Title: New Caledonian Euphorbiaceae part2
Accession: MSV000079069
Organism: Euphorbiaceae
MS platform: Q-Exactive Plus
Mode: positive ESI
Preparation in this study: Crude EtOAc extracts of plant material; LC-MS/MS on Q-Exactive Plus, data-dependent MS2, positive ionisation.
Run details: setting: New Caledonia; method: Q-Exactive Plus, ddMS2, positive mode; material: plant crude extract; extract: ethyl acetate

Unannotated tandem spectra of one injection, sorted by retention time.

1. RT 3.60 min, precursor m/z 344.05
137.0596/18,138.0675/31,241.0124/11,269.0074/42,270.0148/21,273.0387/34,283.0239/13,285.0388/113,286.0107/81,286.0459/12,287.0158/18,297.0026/24,299.0180/15,301.0336/95,302.0413/17,312.0257/31,313.0338/999,314.0414/53,315.0129/110,329.0287/158,330.0364/921,344.0520/79

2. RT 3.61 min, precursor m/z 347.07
66.0199/13,230.0528/13,271.0183/31,285.0378/28,286.0423/134,287.0471/40,288.0208/14,302.0381/33,303.0410/12,313.0329/96,314.0371/988,315.0406/350,316.0148/125,316.0444/17,317.0175/56,330.0338/112,331.0398/999,332.0420/300,333.0421/10,347.0656/268

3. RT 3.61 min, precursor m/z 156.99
53.9398/29,60.9869/16,61.0112/20,63.0028/13,72.9376/17,74.9380/124,78.9975/165,92.9485/38,97.0079/299,105.9553/11,106.9922/931,110.0715/22,113.9638/16,114.9669/12,115.9642/443,116.0053/19,125.0025/999,126.9555/43,130.0080/18,133.9501/20,133.9745/76,144.9658/12,148.0183/12,151.9602/13

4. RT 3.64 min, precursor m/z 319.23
56.0838/24,61.0112/45,69.0704/30,95.0858/36,119.0858/222,133.1016/33,147.1165/35,157.8737/26,175.1479/999,176.1520/92,199.1485/29,205.0300/24,221.1533/621,222.1571/46,272.1192/30

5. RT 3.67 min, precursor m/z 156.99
53.9397/24,60.9867/16,61.0112/17,63.0027/14,72.9376/18,74.9380/128,78.9974/164,92.9483/45,97.0079/306,106.9921/879,110.0717/16,113.9638/20,114.9653/14,115.9641/472,116.0052/20,125.0025/999,126.9553/44,130.0076/14,133.9500/20,133.9744/81,144.9661/14,148.0183/16

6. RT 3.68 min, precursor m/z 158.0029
55.9350/293,60.9868/15,63.0027/23,70.9584/20,72.9376/49,73.9454/26,74.9380/46,76.9334/29,78.9974/195,88.9688/53,89.9402/24,90.9480/61,97.0079/236,106.9921/999,107.9506/57,114.9716/42,115.9641/110,116.0053/17,117.9350/39,117.9596/88,125.0025/807,125.9610/22,128.9507/359,133.9747/17,135.9452/185,146.9611/90,153.9555/47,158.0024/17

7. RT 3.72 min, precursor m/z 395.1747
57.0706/15,65.9196/12,65.9228/18,85.0652/16,96.0810/34,98.0967/999,99.0942/11,99.1002/49,182.1537/165,214.0288/11,294.0894/17,311.1166/565,312.1205/49,329.1979/12,395.1761/16

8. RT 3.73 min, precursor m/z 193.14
72.0449/41,91.0544/13,100.0759/77,109.0649/13,119.0492/999,120.0525/170,193.1415/122

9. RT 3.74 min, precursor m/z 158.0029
55.9351/287,63.0028/19,70.9584/23,72.9376/43,73.9454/29,74.9380/49,76.9334/26,78.9975/202,88.9689/59,89.9403/29,90.9480/60,97.0079/252,106.9922/999,107.9506/57,114.9717/44,115.9642/135,116.0053/19,117.9348/38,117.9596/98,125.0026/816,125.9607/25,128.9507/386,130.0078/16,133.9747/21,135.9453/174,146.9611/88,153.9558/48,158.0025/17

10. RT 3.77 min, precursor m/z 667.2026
103.0394/16,205.9641/12,209.0435/65,213.0906/20,221.0435/13,233.0451/18,241.0860/41,241.1226/20,247.0583/12,261.0388/12,265.1230/66,269.0833/44,269.1169/279,270.1240/354,271.1278/19,275.0536/46,283.1319/45,287.0919/50,297.1119/123,298.1195/999,299.1219/91,311.1269/81,329.1008/22,329.1375/23,357.1312/24,389.1230/79,449.7143/13,576.4943/14

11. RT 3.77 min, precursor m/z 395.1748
57.0705/19,85.0652/16,96.0811/13,98.0967/999,99.1002/30,182.1537/152,294.0893/16,311.0797/17,311.1165/505,312.1200/60,395.1734/18

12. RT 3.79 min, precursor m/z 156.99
53.9397/27,60.9868/14,61.0112/16,63.0026/14,72.9376/19,74.9380/141,78.9975/153,92.9484/46,97.0079/290,106.9921/855,110.0715/20,113.9637/21,114.9658/14,115.9642/464,116.0056/14,125.0025/999,126.9555/35,130.0078/17,133.0344/29,133.9498/19,133.9745/91,144.9659/12,148.0183/11

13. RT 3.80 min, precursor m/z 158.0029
55.9351/275,60.9869/17,63.0027/18,70.9583/18,72.9376/49,73.9454/24,74.9380/49,76.9335/33,78.9975/187,88.9688/46,89.9402/27,90.9481/63,97.0079/259,106.9921/999,107.9506/64,114.9717/43,115.9642/129,117.9350/32,117.9596/106,125.0025/903,125.9611/25,128.9507/371,130.0077/20,133.9744/21,135.9452/185,146.9611/92,153.9556/48,158.0027/18

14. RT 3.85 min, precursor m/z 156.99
53.9398/24,60.9870/15,61.0113/16,63.0027/16,72.9376/20,74.9381/149,78.9975/160,92.9484/50,97.0079/289,106.9922/897,110.0717/17,113.9637/18,114.9660/16,115.9643/510,116.0054/23,125.0026/999,126.9555/35,130.0077/19,133.9503/17,133.9746/86,144.9656/12,148.0185/16

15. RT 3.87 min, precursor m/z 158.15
55.9351/289,57.0705/40,60.9869/17,63.0027/21,70.9585/19,72.9376/44,73.9454/31,76.9335/32,78.9975/212,88.9688/52,89.9403/27,90.9480/63,97.0079/236,102.0916/144,106.9921/999,107.9506/61,114.9716/43,116.0052/18,117.9348/40,117.9596/127,125.0025/809,125.9611/28,128.9507/389,135.9453/194,135.9689/16,146.9612/87,153.9557/48,158.1537/362

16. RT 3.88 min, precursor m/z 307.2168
57.0453/13,91.0545/270,92.0580/14,98.0968/29,106.0653/15,108.0811/29,133.0761/21,181.1010/110,182.1048/10,190.1585/14,198.1275/12,215.1540/11,225.1383/226,226.1415/19,307.2165/999

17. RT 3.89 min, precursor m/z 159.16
55.9351/687,57.0705/282,58.0740/30,70.9585/34,72.9376/115,73.9454/59,76.9335/79,88.9688/119,89.9402/53,90.9481/156,97.0079/37,102.0916/999,103.0949/114,105.9351/33,106.9921/70,107.9506/134,113.9639/60,114.9717/82,117.9350/53,117.9596/267,125.0026/74,125.9611/83,128.9508/825,135.9453/429,135.9693/42,146.9612/238,153.9558/147,159.1573/481

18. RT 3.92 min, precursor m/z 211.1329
55.0549/284,67.0547/342,69.0704/174,79.0547/202,81.0339/999,81.0703/504,83.0496/464,83.0860/488,91.0546/303,93.0702/240,95.0495/413,95.0858/333,97.1015/194,105.0701/258,107.0859/142,109.0649/110,109.1015/153,119.0856/282,121.1011/163,129.0701/138,131.0853/169,133.1011/224,147.1167/190,157.1009/180,170.9153/143,175.1118/154,188.9252/233,193.1220/201

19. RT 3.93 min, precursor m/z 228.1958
55.0549/202,57.0705/36,67.0548/294,69.0705/163,79.0547/30,81.0703/378,83.0859/386,85.0652/34,93.0702/110,95.0858/999,96.0892/57,97.0656/46,97.1014/212,107.0855/87,109.1013/585,110.1046/56,111.0805/63,119.0856/104,123.1169/65,133.1012/105,137.0957/28,142.9500/35,147.1167/69,149.1322/33,175.1481/194,193.1591/33,210.1853/32,212.0653/146

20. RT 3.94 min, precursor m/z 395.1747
57.0703/12,85.0650/14,96.0810/16,98.0966/999,99.1001/18,182.1537/129,183.1571/11,214.0275/12,311.1167/478,312.1194/55,395.1720/10

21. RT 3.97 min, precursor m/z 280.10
149.0232/42,201.0461/286,202.0495/60,219.0566/853,220.0598/173,280.0961/999

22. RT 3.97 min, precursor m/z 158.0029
55.9351/234,57.0705/30,63.0027/22,72.9376/40,73.9454/23,74.9380/59,76.9334/32,78.9975/204,88.9688/47,89.9402/21,90.9480/57,95.0494/42,97.0079/239,102.0916/100,106.9921/999,107.9506/55,114.9716/42,115.9642/152,117.9350/36,117.9595/110,125.0025/776,125.9608/21,128.9507/340,135.9452/175,141.0003/21,146.9611/74,153.9558/45,158.0026/23

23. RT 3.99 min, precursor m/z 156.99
53.9398/25,57.0705/19,60.9869/17,61.0113/14,63.0028/14,72.9377/17,74.9381/182,78.9975/154,92.9484/59,95.0495/30,97.0079/290,102.0917/70,105.0450/15,106.9922/926,110.0716/14,113.9639/22,114.9657/18,115.9642/601,116.0054/20,125.0026/999,126.9555/38,130.0080/16,133.9502/20,133.9746/95,141.0003/12,148.0182/17

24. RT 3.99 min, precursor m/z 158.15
55.9351/279,57.0705/24,63.0027/20,70.9584/18,72.9376/44,73.9455/31,76.9334/35,78.9975/195,88.9688/44,89.9403/27,90.9481/62,95.0494/26,97.0079/220,102.0917/85,106.9922/999,107.9506/59,114.9717/44,116.0054/20,117.9349/38,117.9596/122,125.0026/781,125.9611/25,128.9508/368,135.9453/179,135.9692/17,146.9612/83,153.9557/46,158.1537/205

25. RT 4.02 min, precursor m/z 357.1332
213.0913/23,215.1065/15,241.0856/43,241.1219/11,243.1017/18,245.0806/23,252.1136/27,259.0959/23,265.1220/80,269.0808/12,269.1165/46,270.1246/999,271.1277/121,283.1320/46,287.0910/216,288.0939/25,297.1096/11,298.1195/953,299.1228/123,311.1270/41,329.1376/13

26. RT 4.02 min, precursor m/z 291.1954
55.0185/242,55.0549/356,57.0343/319,67.0549/449,79.0546/523,81.0703/911,83.0860/332,91.0544/289,93.0701/400,95.0858/311,97.1014/315,105.0701/414,107.0858/512,109.0650/470,117.0699/505,119.0856/981,121.0649/367,121.1016/254,125.0963/264,131.0854/520,135.0805/999,145.1011/655,147.0802/781,149.0958/247,161.0958/305,249.1482/277,273.1843/321,291.1953/314

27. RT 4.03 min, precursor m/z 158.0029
55.9351/247,57.0706/16,63.0027/21,70.9583/18,72.9376/41,73.9454/25,74.9381/57,76.9335/30,78.9975/203,88.9688/40,90.9480/50,97.0079/241,102.0916/75,106.9922/999,107.9506/52,114.9717/36,115.9642/143,117.9351/34,117.9596/103,125.0025/807,125.9609/18,128.9507/312,130.0079/23,133.9745/18,135.9453/164,146.9612/78,153.9558/41,158.0029/19

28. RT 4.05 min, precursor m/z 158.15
55.9351/282,57.0705/16,63.0027/18,70.9584/21,72.9376/44,73.9455/26,76.9335/47,78.9975/194,88.9688/52,89.9403/21,90.9480/57,95.0494/19,97.0079/277,102.0916/62,106.9921/999,107.9506/56,114.9716/36,117.9349/29,117.9596/143,125.0025/893,125.9608/24,128.9507/359,130.0076/21,135.9452/177,135.9694/18,146.9611/88,153.9557/57,158.1537/151

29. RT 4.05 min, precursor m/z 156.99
53.9397/22,57.0705/14,60.9869/12,61.0113/12,63.0028/12,72.9376/19,74.9380/166,78.9974/163,92.9484/59,95.0495/15,97.0079/288,102.0916/45,106.9921/896,110.0715/16,113.9638/22,114.9664/14,115.9642/555,116.0051/16,125.0025/999,126.9553/30,130.0077/20,133.9501/16,133.9745/95,141.0002/12,144.9664/11,148.0181/16

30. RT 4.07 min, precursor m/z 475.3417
81.0704/315,95.0858/696,107.0857/320,109.1013/596,119.0857/286,121.1012/687,123.1170/142,133.1010/355,135.1167/781,145.1009/406,147.1165/410,149.1322/318,159.1165/392,161.1323/454,163.1486/481,171.1166/249,173.1325/389,175.1116/280,185.1326/382,187.1480/286,189.1270/347,189.1638/299,191.1792/999,203.1428/577,203.1793/335,217.1944/321,231.1380/298,393.3145/268

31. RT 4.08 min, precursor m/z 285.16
57.0705/40,65.9180/50,65.9211/64,65.9244/36,108.0447/45,115.9644/37,116.9717/148,149.9371/39,150.0907/257,151.0989/157,183.0913/218,184.0755/163,200.0942/911,201.1019/999,210.8821/41,224.9269/58,225.1039/59,225.1383/960,226.1428/80,233.8999/156,238.8784/182,242.1046/491,242.1413/256,243.1116/83,243.1483/364,243.1690/38,244.1517/47,274.9119/43

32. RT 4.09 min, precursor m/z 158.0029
55.9350/219,57.0706/19,60.9868/20,63.0027/21,72.9376/34,73.9454/19,74.9380/57,76.9334/31,78.9974/204,88.9688/39,89.9401/17,90.9480/46,97.0079/230,102.0916/61,106.9921/999,107.9506/45,114.9717/38,115.9641/155,117.9347/33,117.9595/114,125.0025/790,125.9609/18,128.9507/311,133.9745/22,135.9452/154,146.9611/69,153.9557/33,158.0027/19

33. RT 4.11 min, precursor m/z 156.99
53.9397/24,60.9868/15,61.0112/15,63.0027/14,72.9376/22,74.9380/171,78.9974/168,92.9484/56,95.0495/17,97.0079/296,102.0916/37,106.9921/979,110.0714/17,113.9637/21,114.9656/13,115.9641/591,116.0053/13,125.0025/999,126.9554/37,130.0076/17,133.9500/19,133.9745/104,144.9657/11,148.0180/15

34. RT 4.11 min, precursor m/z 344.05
240.2318/151,241.2357/37,270.0136/17,284.0306/18,285.0386/203,286.0427/61,298.0091/34,299.0179/42,300.0233/34,310.0095/35,311.0161/19,312.0255/65,312.9975/93,313.0329/645,314.0014/33,314.0367/219,315.0406/21,327.0124/67,328.0207/999,329.0241/360,330.0257/45,344.0476/401

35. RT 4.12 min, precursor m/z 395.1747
57.0706/13,85.0653/13,96.0810/19,98.0967/999,99.1002/39,159.1168/17,182.1537/183,214.0284/12,294.0895/12,311.1166/545,312.1189/21,329.1975/15,391.9607/10,395.1728/37

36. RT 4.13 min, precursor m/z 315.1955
55.0551/15,57.0705/16,60.0450/24,65.9208/25,65.9240/18,81.0703/23,93.0702/58,95.0858/51,105.0700/52,107.0857/92,119.0858/29,121.0649/315,121.1012/53,131.0854/48,135.0800/28,145.1008/27,147.0805/70,147.1167/81,149.0596/999,149.1328/52,150.0633/27,159.1168/17,161.0961/18,163.0753/81,173.1326/69,213.1269/16,297.1852/28,315.1953/230

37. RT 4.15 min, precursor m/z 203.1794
55.0548/30,67.0547/54,69.0704/71,79.0544/33,81.0703/195,84.9601/348,91.0545/35,93.0702/110,95.0858/541,102.9702/28,105.0701/191,107.0857/290,108.0890/26,109.1013/379,119.0856/189,121.1012/203,123.1168/74,133.1011/258,134.1043/29,135.1169/34,145.1010/38,147.1166/432,148.1199/38,161.1324/190,162.9733/94,175.1478/94,180.9841/69,203.1792/999

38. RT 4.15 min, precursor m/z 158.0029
55.9351/221,63.0027/18,72.9377/37,73.9454/23,74.9380/56,76.9334/38,78.9975/210,88.9688/45,89.9402/21,90.9480/46,97.0079/249,102.0915/47,106.9921/999,107.9506/49,114.9716/38,115.9641/152,117.9347/27,117.9595/111,125.0025/846,125.9613/19,128.9507/313,130.0081/19,133.9745/19,135.9452/147,135.9697/18,146.9612/75,153.9557/39,158.0026/21

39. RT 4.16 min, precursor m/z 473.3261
65.9223/181,95.0859/371,105.0703/196,107.0856/305,109.1012/412,119.0857/343,121.1011/232,123.1165/234,133.1009/316,135.1169/488,159.1161/230,163.1476/209,185.1314/211,187.1121/364,187.1472/228,189.1273/292,189.1637/768,201.1636/243,203.1796/264,205.1219/549,207.1741/999,233.1163/136,391.2985/358,409.3094/418,427.3206/755,428.3233/200,455.3121/277,473.3245/341

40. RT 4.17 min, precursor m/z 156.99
53.9397/22,60.9868/11,61.0112/12,63.0028/14,72.9377/22,73.9381/10,74.9380/190,78.9975/154,92.9484/61,95.0494/12,97.0079/295,102.0916/34,106.9921/908,110.0716/17,113.9637/23,114.9651/16,115.9642/642,116.0054/12,116.9607/12,125.0025/999,126.9555/33,130.0079/19,133.9500/17,133.9745/109,148.0184/14

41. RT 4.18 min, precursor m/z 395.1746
57.0705/16,65.9061/12,65.9093/11,85.0650/11,96.0812/15,98.0967/999,99.1000/37,182.1534/161,183.1567/11,293.1064/19,294.0902/11,311.1165/534,312.1192/37,395.1751/18

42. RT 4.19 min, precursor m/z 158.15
55.9351/257,60.9868/15,63.0027/18,70.9583/18,72.9376/40,73.9455/24,76.9334/47,78.9975/199,88.9688/48,89.9402/22,90.9480/54,97.0079/302,102.0916/53,106.9921/999,107.9506/58,114.9717/40,117.9349/34,117.9596/143,125.0025/943,125.9610/29,128.9507/358,130.0079/17,135.9452/184,135.9693/22,146.9612/88,148.0182/17,153.9557/50,158.1537/121

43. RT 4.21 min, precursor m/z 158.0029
55.9351/223,63.0027/21,70.9584/17,72.9376/45,73.9454/23,74.9380/61,76.9335/42,78.9975/193,88.9688/46,89.9403/21,90.9480/47,97.0079/257,102.0916/45,106.9921/999,107.9506/45,114.9717/32,115.9642/172,117.9348/31,117.9596/135,125.0025/869,125.9610/18,128.9507/305,130.0079/19,133.9743/26,135.9452/160,146.9612/74,153.9557/36,158.0026/22

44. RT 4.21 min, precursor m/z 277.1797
55.0547/38,61.0111/38,67.0549/63,69.0703/49,79.0546/57,81.0703/165,83.0859/21,93.0702/100,95.0857/81,105.0701/47,107.0857/68,109.0648/86,109.1012/48,111.0441/131,119.0856/42,121.1012/84,133.1012/75,135.1165/73,137.0596/999,138.0634/73,147.1165/62,149.0956/34,149.1321/34,151.0750/20,161.0957/57,161.1326/34,175.1114/41,203.1786/31

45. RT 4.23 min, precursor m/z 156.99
53.9398/24,60.9869/14,63.0028/15,72.9376/23,73.9381/11,74.9380/186,78.9975/175,92.9484/57,95.0494/15,97.0079/282,102.0916/32,106.9921/894,110.0714/20,113.9638/22,114.9654/15,115.9642/650,116.0053/11,116.9614/14,116.9724/10,121.0046/21,125.0025/999,126.9555/32,130.0088/32,133.9503/16,133.9745/101,148.0183/13

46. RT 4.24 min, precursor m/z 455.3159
85.0652/342,95.0859/463,107.0854/377,109.1014/515,119.0858/468,121.1013/420,133.1010/656,135.1167/467,145.1010/356,147.1167/839,149.1329/334,159.1165/455,161.1322/800,171.1164/317,173.1322/536,175.1477/278,185.1319/489,187.1481/456,189.1273/478,189.1641/454,199.1477/229,201.1635/999,203.1435/221,203.1789/279,215.1788/356,219.1736/224,391.2969/374,437.3041/361

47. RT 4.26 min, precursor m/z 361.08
258.0475/16,285.0416/17,286.0427/62,287.0136/22,287.0447/26,299.0527/21,300.0586/81,301.0646/65,302.0366/52,302.0689/16,303.0396/18,313.0341/30,314.0374/167,315.0403/82,316.0529/52,317.0573/28,327.0450/44,328.0562/64,329.0298/26,329.0611/591,330.0316/182,330.0643/228,331.0340/103,344.0498/131,345.0558/999,346.0580/502,347.0616/51,361.0816/406

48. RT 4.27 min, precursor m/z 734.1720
328.0579/62,344.0525/123,359.0761/999,360.0797/118

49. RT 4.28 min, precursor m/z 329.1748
81.0704/6,84.0815/19,85.0652/11,95.0859/6,109.0651/12,121.1015/11,125.0963/13,127.0755/13,135.0806/20,147.0806/14,149.0960/35,159.0805/6,161.0597/332,161.0964/13,162.0632/17,175.1116/27,187.1115/30,199.1128/6,201.0907/26,201.1273/23,211.1114/31,213.1279/6,215.1066/15,227.1061/11,227.1430/11,229.1224/29,241.1586/10,329.1747/999

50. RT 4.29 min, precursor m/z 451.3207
81.0704/521,93.0702/459,95.0859/796,105.0701/564,107.0858/864,109.1014/648,119.0858/999,121.1012/830,123.1169/437,131.0856/474,133.1012/831,135.1169/361,145.1014/695,147.1167/490,157.1012/352,159.1165/722,161.1319/444,171.1170/397,173.1324/616,175.1480/329,185.1322/511,187.1478/925,189.1638/353,199.1479/690,201.1638/737,211.1475/274,213.1636/721,405.3150/358

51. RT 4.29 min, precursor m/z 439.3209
64.0945/851,81.0704/398,85.0653/912,93.0703/468,95.0859/999,105.0703/302,107.0859/712,109.1015/695,119.0858/563,121.1014/951,123.1171/391,133.1013/614,135.1169/711,145.1013/409,147.1165/614,149.1326/424,159.1172/428,161.1323/604,173.1324/303,175.1478/301,185.1323/706,187.1487/353,189.1277/458,189.1636/579,191.1793/878,203.1429/955,203.1800/372,231.1375/382
